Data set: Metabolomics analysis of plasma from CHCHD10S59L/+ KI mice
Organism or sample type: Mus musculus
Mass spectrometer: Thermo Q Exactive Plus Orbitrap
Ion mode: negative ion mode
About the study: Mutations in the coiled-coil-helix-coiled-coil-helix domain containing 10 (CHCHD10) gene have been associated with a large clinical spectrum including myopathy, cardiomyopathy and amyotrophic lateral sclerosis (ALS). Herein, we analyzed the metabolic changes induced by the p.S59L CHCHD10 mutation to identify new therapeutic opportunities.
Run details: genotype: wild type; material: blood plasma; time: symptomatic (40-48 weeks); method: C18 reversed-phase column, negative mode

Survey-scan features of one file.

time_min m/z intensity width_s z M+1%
9.05 210.113 3.4e6 4 1 13
9.09 129.055 7.8e6 6 1 6
9.09 187.007 2.7e6 6 - -
9.09 174.055 1.3e6 3 1 11
9.10 171.066 2.8e6 4 1 9
9.19 204.066 3.6e6 3 1 12
9.23 254.140 2.1e6 3 1 13
9.28 144.922 1.2e6 49 - -
9.35 241.108 5.2e6 4 1 13
9.35 238.072 1.8e6 3 1 13
9.37 214.145 1.1e6 4 1 12
9.38 240.124 4.3e6 3 1 12
9.38 246.992 2.2e6 6 1 11
9.39 217.108 1.5e6 6 1 12
9.43 189.113 5.3e6 3 1 10
9.46 200.129 1.5e7 3 1 10
9.46 268.117 1.4e6 3 1 11
9.46 254.140 3.4e6 3 1 15
9.46 210.150 2.1e6 3 1 13
9.46 401.230 1.4e6 6 1 24
9.47 297.098 2.7e6 4 1 16
9.50 261.135 3.3e6 4 1 12
9.50 137.023 1.2e6 5 1 8
9.52 99.925 1.3e6 41 - -
9.53 299.162 1.6e6 4 1 17
9.55 238.072 2.3e6 3 1 14
9.56 385.235 8.8e6 3 1 21
9.56 189.113 5.5e6 3 1 10
9.56 257.101 1.2e6 3 1 9
9.56 571.234 1.1e6 4 1 32
9.57 243.124 1.8e6 5 1 14
9.59 230.997 1.0e8 6 1 9
9.59 298.985 2.3e6 5 - -
9.59 151.039 6.3e6 6 1 10
9.61 268.156 1.2e6 3 1 16
9.61 242.944 1.2e6 45 - -
9.61 99.924 1.1e6 4 - -
9.63 143.107 1.3e6 3 - -
9.63 373.235 1.9e6 3 1 24
9.67 99.924 1.2e6 3 - -
9.69 371.219 5.6e6 3 1 18
9.69 231.124 1.6e6 4 1 15
9.69 361.190 1.1e6 3 1 21
9.69 228.124 1.3e6 7 1 16
9.70 187.097 2.8e8 4 1 10
9.70 209.079 3.9e7 5 1 10
9.70 224.129 1.8e7 4 1 14
9.70 419.167 4.4e6 4 1 24
9.70 441.149 1.6e6 4 1 17
9.70 413.149 1.5e6 4 1 17
9.70 457.165 1.2e6 4 1 26
9.70 125.096 8.9e6 4 1 8
9.70 397.185 6.5e6 3 1 25
9.70 271.050 2.5e6 5 1 13
9.73 261.008 2.2e6 5 - -
9.74 277.067 4.2e6 6 - -
9.74 345.055 1.1e6 6 1 15
9.78 187.007 4.7e6 7 - -
9.79 145.086 2.8e6 9 - -
9.82 171.102 1.1e7 4 1 11
9.82 239.090 1.3e6 4 1 10
9.82 153.018 3.5e6 13 1 8
9.83 383.219 4.2e6 3 1 21
9.83 469.165 1.4e6 3 1 32
9.83 212.129 2.9e6 3 1 11
9.86 222.080 2.4e6 5 1 10
9.86 268.156 3.3e6 3 1 15
9.87 243.124 4.0e6 4 1 14
9.87 341.209 2.6e6 3 1 18
9.91 387.251 3.0e6 3 1 21
9.91 337.214 2.2e6 3 1 21
9.92 240.124 5.5e6 5 1 13
9.95 228.160 2.1e6 4 1 14
9.97 212.129 2.4e6 3 1 13
9.97 357.240 1.3e6 4 1 22
9.98 185.081 1.1e6 4 1 13
10.01 395.255 2.3e6 4 1 21
10.06 282.133 3.6e6 3 1 13
10.07 214.145 3.3e7 3 1 12
10.08 193.035 1.1e6 4 - -
10.09 159.102 2.7e6 3 1 10
10.09 385.235 1.4e6 18 - -
10.12 355.224 5.8e6 3 1 20
10.17 360.240 1.3e6 4 1 20
10.22 269.140 2.9e6 4 1 15
10.24 171.102 2.4e6 3 1 11
10.28 273.135 1.2e6 4 1 17
10.28 345.195 2.2e6 3 1 15
10.29 226.145 3.6e7 3 1 13
10.29 355.224 2.0e7 3 1 19
10.29 182.154 1.1e7 3 1 12
10.29 294.133 4.9e6 3 1 14
10.29 441.170 1.5e6 4 1 28
10.29 291.083 1.4e6 4 1 14
10.29 201.113 4.0e7 4 1 10
10.29 223.095 7.7e6 4 1 11
10.32 117.927 1.4e6 41 - -
10.32 231.124 1.2e6 8 1 13
10.33 371.255 3.2e6 3 1 18
10.34 173.118 2.4e6 3 1 9
10.36 269.140 2.8e6 4 1 15
10.38 225.124 9.5e7 3 1 12
10.38 293.112 2.1e7 3 1 12
10.38 721.353 5.2e6 2 1 35
10.38 473.239 1.5e6 3 1 23
10.38 423.070 1.2e6 4 1 15
10.38 541.226 1.2e7 3 1 25
10.38 429.087 2.5e6 3 1 17
10.39 361.100 7.5e6 5 1 17
10.39 256.156 1.5e6 45 1 17
10.40 428.112 3.8e6 3 1 19
10.46 187.133 3.4e6 3 1 10
10.49 399.250 1.2e6 4 1 24
10.50 339.229 1.5e7 3 1 20
10.50 407.217 2.1e6 3 1 22
10.55 228.160 1.0e7 3 1 13
10.56 421.187 1.4e7 3 1 24
10.59 131.943 1.1e6 7 1 12
10.59 369.240 2.0e8 3 1 21
10.59 359.211 1.3e7 3 1 21
10.59 130.943 1.2e7 6 - -
10.59 323.234 8.3e6 3 1 21
10.59 614.332 4.9e6 7 1 29
10.59 455.186 4.8e6 5 1 29
10.59 283.155 1.8e6 4 1 14
10.59 386.230 1.7e6 4 1 24
10.59 437.227 1.5e6 4 1 26
10.61 99.925 2.3e6 94 - -
10.63 339.229 4.2e6 3 1 22
10.65 612.316 1.2e6 8 1 31
10.69 287.150 2.8e6 3 1 16
10.71 157.086 3.4e6 3 1 9
10.71 169.086 1.6e7 3 1 10
10.71 143.070 5.6e6 9 - -
10.71 125.096 3.9e6 3 1 8
10.71 237.074 3.7e6 3 1 10
10.71 211.058 1.2e6 9 1 10
10.72 374.255 4.6e6 7 - -
10.72 225.074 1.4e6 3 1 11
10.72 372.240 1.4e6 8 1 22
10.73 168.989 2.3e7 6 1 4
10.73 212.979 9.8e6 6 1 5
10.73 173.118 1.4e6 4 1 10
10.75 283.155 1.2e6 4 - -
10.77 215.129 4.8e7 4 1 12
10.77 237.111 9.3e6 4 1 12
10.77 305.099 2.0e6 4 1 13
10.79 265.148 3.0e6 71 - -
10.83 321.044 3.7e6 9 - -
10.87 199.134 1.7e6 4 1 12
10.92 383.256 2.7e6 5 1 24
10.93 227.129 2.8e6 4 1 13
10.95 156.138 1.9e6 3 1 13
10.95 297.171 1.6e6 4 1 18
10.95 213.113 1.4e6 4 1 14
10.95 311.123 1.1e6 3 1 13
10.95 199.145 4.7e6 3 1 12
10.96 242.176 7.8e7 3 1 14
10.96 310.164 8.4e6 4 1 15
10.97 378.151 1.7e6 4 - -
10.98 201.022 5.8e7 8 1 8
10.99 369.229 1.3e6 3 1 20
11.00 269.011 2.3e6 8 1 10
11.01 211.134 1.4e6 4 1 13
11.04 301.166 2.3e6 3 1 19
11.05 324.218 2.3e6 6 1 21
11.11 223.134 2.9e6 3 1 13
11.13 409.271 1.5e6 3 1 24
11.15 229.144 1.4e7 3 1 14
11.16 68.994 1.1e6 25 - -
11.16 251.127 3.0e6 3 - -
11.16 327.218 2.7e6 9 1 20
11.16 214.145 1.2e6 3 1 12
11.17 301.166 2.5e6 3 1 17
11.17 397.221 1.6e6 8 - -
11.18 329.234 1.1e7 8 1 19
11.22 187.133 1.2e6 3 1 14
11.22 397.271 3.5e6 3 1 22
11.25 420.251 6.3e6 3 1 24
11.25 374.245 2.2e6 3 1 22
11.25 506.197 1.4e6 4 1 35
11.25 311.187 1.4e6 5 1 20
11.29 215.165 4.0e6 3 1 14
11.32 239.129 6.1e6 3 1 16
11.32 195.139 1.7e6 3 1 13
11.32 307.117 1.2e6 3 1 13
11.35 315.182 1.3e7 4 1 18
11.35 337.164 2.9e6 4 1 17
11.37 293.176 1.1e8 3 1 19
11.37 236.105 1.1e7 3 1 16
11.37 587.360 2.6e6 2 1 38
11.37 609.342 1.7e6 2 1 35
11.38 361.164 1.6e7 3 1 19
11.38 221.154 6.5e6 3 1 15
11.38 429.151 4.1e6 3 1 18
11.38 220.146 3.3e6 3 1 9
11.38 497.139 1.3e6 3 1 27
11.38 423.134 1.2e6 4 1 23
11.43 224.165 2.0e6 3 1 16
11.43 596.322 4.9e6 5 1 30
